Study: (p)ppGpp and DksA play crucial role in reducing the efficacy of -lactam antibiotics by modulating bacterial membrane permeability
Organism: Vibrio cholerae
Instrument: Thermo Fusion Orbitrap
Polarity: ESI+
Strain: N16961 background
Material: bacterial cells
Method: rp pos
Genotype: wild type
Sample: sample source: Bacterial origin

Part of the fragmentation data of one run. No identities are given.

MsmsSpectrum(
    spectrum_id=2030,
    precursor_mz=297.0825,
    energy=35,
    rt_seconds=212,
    data={73.047: 718, 91.058: 380, 96.085: 90, 225.044: 164, 254.118: 96, 265.021: 161, 267.001: 812, 268.158: 101, 281.052: 724, 283.032: 999}
)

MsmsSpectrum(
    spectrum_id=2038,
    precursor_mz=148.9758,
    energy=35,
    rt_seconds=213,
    data={54.947: 45, 56.965: 155, 60.987: 58, 65.039: 42, 78.998: 160, 84.960: 999, 97.008: 237, 102.971: 81, 106.992: 60, 111.024: 137, 125.003: 61}
)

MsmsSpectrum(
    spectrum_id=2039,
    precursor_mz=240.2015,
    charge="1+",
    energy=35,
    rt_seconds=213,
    data={51.050: 872, 68.069: 816, 169.183: 885, 205.796: 999}
)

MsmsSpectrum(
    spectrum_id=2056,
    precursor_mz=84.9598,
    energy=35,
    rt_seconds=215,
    data={67.054: 825, 81.901: 999}
)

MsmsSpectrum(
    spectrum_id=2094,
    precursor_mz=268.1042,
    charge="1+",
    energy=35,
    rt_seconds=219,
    data={136.063: 999}
)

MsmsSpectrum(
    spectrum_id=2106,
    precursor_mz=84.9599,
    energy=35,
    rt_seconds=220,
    data={64.489: 910, 67.996: 999, 77.261: 885, 81.905: 838}
)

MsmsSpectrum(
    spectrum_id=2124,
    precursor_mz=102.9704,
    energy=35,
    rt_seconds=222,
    data={56.914: 271, 56.965: 999, 84.960: 739}
)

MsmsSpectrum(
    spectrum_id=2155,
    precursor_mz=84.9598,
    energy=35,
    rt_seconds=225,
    data={67.956: 999, 81.579: 975}
)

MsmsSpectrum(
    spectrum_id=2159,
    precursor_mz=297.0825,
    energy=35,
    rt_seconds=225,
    data={73.047: 667, 91.058: 331, 112.115: 111, 174.225: 99, 225.044: 264, 267.000: 724, 269.331: 94, 281.052: 654, 283.032: 999}
)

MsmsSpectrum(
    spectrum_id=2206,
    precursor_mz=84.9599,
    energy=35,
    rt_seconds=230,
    data={55.149: 974, 59.579: 999, 67.055: 983, 73.708: 814}
)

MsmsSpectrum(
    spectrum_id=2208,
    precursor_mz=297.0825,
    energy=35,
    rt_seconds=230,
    data={64.886: 101, 73.047: 799, 91.058: 498, 98.097: 197, 112.084: 125, 168.835: 113, 225.044: 277, 232.234: 108, 258.908: 157, 267.000: 937, 281.053: 727, 283.031: 999}
)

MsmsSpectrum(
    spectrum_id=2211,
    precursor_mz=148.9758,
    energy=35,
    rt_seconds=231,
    data={56.965: 228, 60.987: 42, 67.055: 40, 78.998: 131, 84.960: 999, 97.008: 223, 102.971: 92, 106.992: 58, 111.024: 142, 125.003: 73}
)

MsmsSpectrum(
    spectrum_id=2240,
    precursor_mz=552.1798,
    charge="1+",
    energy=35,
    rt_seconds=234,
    data={152.058: 999, 284.100: 96}
)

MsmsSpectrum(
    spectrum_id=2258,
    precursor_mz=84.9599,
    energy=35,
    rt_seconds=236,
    data={53.972: 999, 58.154: 830, 59.537: 936, 62.301: 897, 62.506: 833, 71.308: 848, 73.297: 835, 75.667: 884, 77.324: 925}
)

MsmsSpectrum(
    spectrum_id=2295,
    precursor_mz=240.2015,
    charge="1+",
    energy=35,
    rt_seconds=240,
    data={64.893: 999, 142.970: 845, 167.953: 903, 171.816: 879}
)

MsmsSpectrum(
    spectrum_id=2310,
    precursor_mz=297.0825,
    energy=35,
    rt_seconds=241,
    data={73.047: 529, 91.058: 236, 108.050: 87, 126.127: 102, 140.974: 97, 141.893: 116, 153.008: 130, 225.043: 204, 267.001: 791, 267.770: 103, 281.053: 565, 283.032: 999}
)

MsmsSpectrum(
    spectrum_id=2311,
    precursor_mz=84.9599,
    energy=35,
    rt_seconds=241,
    data={56.965: 999, 58.358: 706, 75.723: 825, 77.572: 899, 79.932: 803}
)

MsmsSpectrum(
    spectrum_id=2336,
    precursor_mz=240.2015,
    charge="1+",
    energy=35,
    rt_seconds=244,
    data={51.573: 644, 53.085: 679, 57.100: 619, 70.333: 640, 109.539: 610, 162.589: 652, 240.202: 999}
)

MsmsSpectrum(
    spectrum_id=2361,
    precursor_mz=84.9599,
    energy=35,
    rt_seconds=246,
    data={55.055: 619, 56.705: 640, 56.965: 999, 64.800: 663, 74.156: 622, 80.786: 545, 83.376: 538}
)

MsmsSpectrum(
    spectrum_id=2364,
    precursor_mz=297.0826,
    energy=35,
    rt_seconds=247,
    data={73.047: 837, 81.070: 147, 84.945: 149, 91.058: 374, 125.850: 138, 141.871: 130, 149.981: 165, 150.000: 162, 209.861: 150, 225.044: 201, 267.000: 988, 281.053: 786, 283.032: 999}
)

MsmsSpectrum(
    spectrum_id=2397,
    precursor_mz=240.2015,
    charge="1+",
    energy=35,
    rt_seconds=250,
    data={80.116: 507, 90.886: 579, 139.943: 552, 232.938: 584, 240.202: 999}
)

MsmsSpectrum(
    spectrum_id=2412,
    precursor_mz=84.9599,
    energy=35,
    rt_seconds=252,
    data={56.354: 619, 56.965: 999, 59.548: 549, 62.450: 592, 67.002: 576, 67.055: 679, 74.360: 567}
)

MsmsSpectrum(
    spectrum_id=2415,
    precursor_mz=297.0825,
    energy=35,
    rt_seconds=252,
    data={65.891: 133, 73.047: 705, 91.058: 327, 95.086: 138, 97.893: 152, 149.977: 143, 149.996: 141, 193.168: 138, 225.044: 200, 265.020: 199, 267.000: 971, 281.052: 827, 283.032: 999}
)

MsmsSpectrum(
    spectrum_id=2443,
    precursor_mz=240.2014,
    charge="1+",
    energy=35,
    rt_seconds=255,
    data={105.006: 999, 140.055: 918, 169.215: 905, 195.840: 940}
)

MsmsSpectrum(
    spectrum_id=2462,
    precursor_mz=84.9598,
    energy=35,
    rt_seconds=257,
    data={54.870: 683, 56.965: 999, 67.055: 800}
)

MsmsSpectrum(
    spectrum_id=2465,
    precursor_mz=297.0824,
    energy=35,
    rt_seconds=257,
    data={54.926: 158, 60.031: 170, 66.935: 147, 73.047: 668, 91.058: 322, 145.837: 148, 185.209: 152, 225.045: 285, 265.022: 202, 267.000: 999, 279.986: 159, 281.053: 403, 283.031: 822}
)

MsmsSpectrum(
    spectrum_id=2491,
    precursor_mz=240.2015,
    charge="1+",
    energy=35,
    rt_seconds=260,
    data={61.318: 461, 62.138: 463, 64.856: 442, 71.293: 509, 75.461: 428, 91.598: 522, 100.508: 425, 104.234: 444, 133.535: 505, 148.460: 453, 186.407: 432, 230.591: 460, 237.219: 449, 240.203: 999}
)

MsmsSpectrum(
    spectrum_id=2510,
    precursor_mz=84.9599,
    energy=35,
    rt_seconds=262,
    data={50.229: 440, 53.033: 427, 54.437: 426, 56.965: 999, 61.160: 470, 63.154: 388, 64.591: 416, 67.252: 431, 77.631: 438}
)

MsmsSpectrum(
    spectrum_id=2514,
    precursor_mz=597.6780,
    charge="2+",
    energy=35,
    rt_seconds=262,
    data={97.029: 501, 126.056: 137, 128.071: 148, 138.056: 999, 144.066: 196, 168.066: 230, 173.093: 572, 186.077: 238, 239.104: 162, 302.136: 255, 395.679: 589, 396.181: 174, 516.233: 255, 605.281: 369}
)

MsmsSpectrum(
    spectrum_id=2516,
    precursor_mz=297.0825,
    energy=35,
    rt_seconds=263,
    data={54.940: 184, 65.019: 145, 73.047: 793, 88.009: 150, 91.058: 323, 94.940: 149, 122.057: 159, 130.088: 147, 151.877: 165, 211.976: 167, 267.000: 999, 281.053: 930, 283.032: 810, 291.961: 196}
)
